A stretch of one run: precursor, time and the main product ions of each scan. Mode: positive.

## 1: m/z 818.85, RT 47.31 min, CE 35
(586.94 13) (602.98 7) (635.46 5) (679.35 5) (697.85 5) (703.85 8) (769.54 100) (771.53 5) (775.32 23) (781.96 7) (782.73 8) (783.63 13) (785.01 6) (799.95 5) (800.65 5) (801.27 11)

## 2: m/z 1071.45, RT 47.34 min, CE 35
(909.96 21) (984.00 25) (1001.14 32) (1016.88 18) (1021.16 26) (1035.67 25) (1039.87 16) (1049.77 100) (1051.88 19) (1052.75 44) (1053.67 17) (1055.11 17)

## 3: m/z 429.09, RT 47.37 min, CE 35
(208.97 1) (318.94 5) (335.12 2) (341.13 100) (357.36 1) (358.28 8) (358.93 4) (369.02 1) (384.38 1) (387.76 1) (393.11 2) (409.18 2) (410.15 4) (411.05 12)

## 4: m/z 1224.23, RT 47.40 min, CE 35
(953.29 18) (961.41 22) (1017.38 27) (1060.68 32) (1064.81 39) (1090.00 25) (1108.35 23) (1137.75 22) (1142.38 32) (1179.82 33) (1184.73 45) (1199.66 100) (1205.71 36) (1206.71 29)

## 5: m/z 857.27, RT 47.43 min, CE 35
(678.65 10) (683.16 27) (710.38 9) (761.84 7) (771.58 10) (804.95 8) (807.93 7) (815.34 19) (817.64 100) (818.53 8) (825.78 9) (831.59 21) (839.09 22)

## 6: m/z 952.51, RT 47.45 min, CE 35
(771.77 40) (852.17 100) (884.67 45) (904.78 38) (910.60 64) (911.42 43) (914.32 93) (915.51 46) (919.39 29) (928.69 35) (931.92 69) (933.41 57) (934.26 86) (936.06 34) (937.93 54) (938.78 41)

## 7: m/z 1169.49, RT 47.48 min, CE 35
(943.40 34) (968.63 100) (1017.00 51) (1025.40 61) (1026.04 50) (1046.12 74) (1062.90 35) (1067.63 40) (1074.66 36) (1075.46 74) (1102.23 57) (1113.95 36) (1127.98 45) (1128.89 64) (1133.93 40) (1138.42 35) (1149.97 32) (1151.38 69) (1152.89 38) (1153.67 53)

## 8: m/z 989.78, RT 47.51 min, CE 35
(899.25 8) (920.92 11) (932.38 10) (934.65 12) (942.09 18) (949.08 9) (952.92 100) (955.06 8) (959.52 9) (961.17 16) (962.01 8) (964.37 13) (971.13 21) (972.17 25) (973.45 11) (974.34 9) (975.24 34) (976.07 15) (978.64 12) (980.03 8)

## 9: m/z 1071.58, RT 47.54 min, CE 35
(943.60 14) (1017.27 20) (1020.98 18) (1021.71 25) (1035.66 19) (1040.20 17) (1041.23 19) (1049.72 100) (1052.68 27) (1053.53 21) (1054.26 26) (1055.25 33) (1058.17 15) (1060.27 16)

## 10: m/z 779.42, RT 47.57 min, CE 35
(635.59 10) (664.50 9) (678.98 26) (683.26 41) (710.31 12) (719.97 8) (721.06 14) (726.85 100) (737.21 13) (739.25 27) (761.09 20) (762.05 12) (762.72 14)

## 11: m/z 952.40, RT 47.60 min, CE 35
(700.57 26) (771.82 27) (843.61 20) (848.70 39) (852.58 21) (891.79 26) (910.75 26) (913.62 44) (914.49 53) (920.92 22) (924.92 22) (926.30 21) (929.56 27) (931.91 30) (934.15 100) (934.92 32)

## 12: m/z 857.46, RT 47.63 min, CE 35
(678.95 12) (683.14 40) (700.59 10) (710.39 8) (812.01 16) (815.46 18) (817.53 100) (818.49 9) (824.23 9) (826.33 9) (831.63 21) (833.07 12) (837.97 9) (839.11 24) (840.06 10)

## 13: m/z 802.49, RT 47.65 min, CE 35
(389.16 14) (395.82 25) (396.47 16) (413.59 25) (414.24 20) (526.96 32) (527.63 16) (589.57 40) (597.48 16) (604.68 16) (687.92 45) (723.94 18) (739.52 13) (741.94 25) (742.91 29) (749.89 18) (753.45 15) (758.03 34) (758.77 16) (761.98 13) (765.94 18) (772.29 30) (781.85 25) (783.22 33) (784.21 100) (784.85 29) (786.59 24) (790.56 14)

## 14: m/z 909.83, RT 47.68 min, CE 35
(703.85 15) (772.11 17) (775.29 27) (781.92 34) (782.53 31) (820.65 14) (837.21 27) (838.57 17) (857.59 25) (862.90 14) (879.37 100) (884.30 15) (891.19 24) (891.96 30) (892.60 18) (895.10 75) (896.16 18)

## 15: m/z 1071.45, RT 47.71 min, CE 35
(910.24 23) (999.21 15) (1017.14 19) (1017.83 19) (1021.10 30) (1039.79 21) (1045.79 15) (1048.03 16) (1049.97 100) (1053.84 28) (1054.59 24) (1055.36 54) (1057.56 19)

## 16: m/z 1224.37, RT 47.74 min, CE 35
(1017.10 86) (1017.92 80) (1021.16 61) (1050.04 67) (1089.63 90) (1108.29 81) (1150.04 73) (1169.74 53) (1173.08 53) (1177.76 92) (1183.07 64) (1187.36 66) (1191.73 81) (1194.44 69) (1199.19 57) (1205.70 100) (1206.88 60)

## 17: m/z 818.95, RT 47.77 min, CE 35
(572.45 6) (586.90 15) (602.49 4) (645.89 5) (697.74 6) (724.82 5) (759.48 6) (769.60 100) (771.56 5) (775.24 7) (780.94 5) (782.37 15) (783.34 20) (798.92 5) (800.26 5) (801.15 8) (806.14 5)

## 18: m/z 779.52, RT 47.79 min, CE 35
(635.80 13) (643.08 8) (665.10 12) (678.72 17) (682.96 33) (724.84 14) (726.92 100) (732.40 11) (739.25 13) (744.19 8) (752.49 16) (759.19 8) (761.05 21) (761.92 19) (764.36 8) (766.50 8)

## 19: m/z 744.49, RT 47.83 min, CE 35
(586.94 22) (602.66 8) (630.21 7) (635.42 9) (678.23 5) (679.01 10) (684.18 100) (685.28 8) (696.57 11) (708.15 7) (726.13 14) (727.05 9) (732.00 6)

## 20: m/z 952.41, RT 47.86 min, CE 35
(848.76 15) (852.30 20) (891.43 13) (894.89 13) (903.27 14) (910.50 20) (913.31 15) (914.25 37) (915.99 14) (921.78 14) (925.23 14) (926.25 15) (927.97 13) (929.56 14) (931.59 43) (933.30 26) (934.37 100) (937.91 16)

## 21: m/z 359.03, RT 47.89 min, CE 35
(244.04 2) (245.26 2) (259.18 2) (264.83 7) (266.99 2) (268.14 4) (269.11 15) (270.06 21) (271.15 7) (279.04 3) (287.13 2) (288.10 4) (298.83 4) (299.97 3) (313.12 2) (314.23 2) (315.17 9) (317.98 5) (322.28 2) (323.06 4) (327.01 7) (329.98 4) (336.94 2) (338.47 3) (340.41 19) (341.09 100) (342.05 5) (359.06 7)

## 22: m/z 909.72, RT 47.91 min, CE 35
(703.63 26) (768.69 29) (769.39 15) (771.82 20) (782.51 35) (787.30 22) (816.68 16) (836.86 28) (837.56 23) (857.99 27) (873.40 15) (879.27 100) (883.49 17) (889.83 17) (890.86 33) (891.61 16) (894.28 15) (895.08 46)

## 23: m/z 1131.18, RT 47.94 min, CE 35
(899.32 14) (901.55 19) (949.44 18) (986.83 19) (1017.06 13) (1017.94 13) (1028.65 15) (1071.49 22) (1079.33 22) (1095.56 41) (1096.88 21) (1099.87 15) (1108.48 22) (1109.66 32) (1110.55 26) (1111.97 37) (1113.10 26) (1114.32 100) (1116.05 19)

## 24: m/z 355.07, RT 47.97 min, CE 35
(267.02 100) (269.03 2) (284.96 16) (295.83 1) (336.25 2) (337.01 7) (339.18 3)

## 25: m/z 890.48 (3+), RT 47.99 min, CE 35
(275.22 5) (388.25 6) (686.34 6) (724.49 6) (747.50 12) (804.55 37) (805.57 8) (857.72 14) (868.41 12) (871.82 6) (872.66 8) (877.38 8) (878.87 6) (917.69 11) (924.85 11) (933.72 21) (1076.80 6) (1085.22 8) (1133.06 6) (1142.13 24) (1180.68 10) (1189.94 14) (1198.18 33) (1198.80 33) (1227.07 11) (1253.19 8) (1253.89 14) (1262.48 100)

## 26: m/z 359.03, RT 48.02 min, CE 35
(243.15 1) (244.07 2) (265.15 2) (268.08 5) (269.22 11) (270.05 14) (271.01 5) (284.94 2) (287.02 2) (287.99 3) (299.00 2) (300.02 4) (313.12 2) (314.25 2) (315.03 3) (316.56 1) (317.87 6) (322.56 2) (326.94 7) (330.32 2) (331.23 3) (336.91 2) (339.06 3) (340.99 100) (341.96 4) (342.98 3) (344.55 2) (359.08 5)

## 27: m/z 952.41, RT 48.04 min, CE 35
(700.21 13) (842.77 14) (852.12 30) (854.49 20) (879.44 13) (894.04 16) (902.86 12) (905.43 17) (910.30 25) (914.20 24) (919.23 14) (928.27 20) (931.80 21) (934.18 100) (938.30 44)

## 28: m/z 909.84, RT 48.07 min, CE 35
(704.02 14) (769.13 16) (775.23 20) (782.25 40) (837.35 23) (857.80 11) (866.58 17) (877.05 12) (879.35 100) (881.58 15) (882.80 14) (885.25 12) (890.85 13) (891.58 13) (892.67 20) (895.29 60) (896.17 12)

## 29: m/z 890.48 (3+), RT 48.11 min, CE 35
(275.23 5) (388.38 8) (747.53 10) (804.53 41) (805.56 6) (857.72 10) (868.19 9) (872.85 5) (876.99 5) (878.65 5) (917.67 18) (924.87 11) (933.79 22) (996.55 7) (1075.72 5) (1083.63 5) (1085.11 7) (1132.71 5) (1133.39 7) (1141.54 15) (1142.25 17) (1189.21 10) (1189.82 8) (1198.40 65) (1226.96 14) (1253.15 7) (1253.89 19) (1262.50 100)

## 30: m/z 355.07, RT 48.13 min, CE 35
(267.03 100) (269.02 2) (284.97 14) (296.06 1) (336.23 1) (337.04 7) (339.17 4)

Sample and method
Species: Homo sapiens
Acquired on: Thermo LTQ XL
This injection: material: sweat; method: gel loaded with 2ug_Protein; treatment: exercise on treadmill; fraction: gel slice P; chromatography: Reversed phase; Easy-Spray PepMap 50µm x 150µm, 100Å, 2µm
Project: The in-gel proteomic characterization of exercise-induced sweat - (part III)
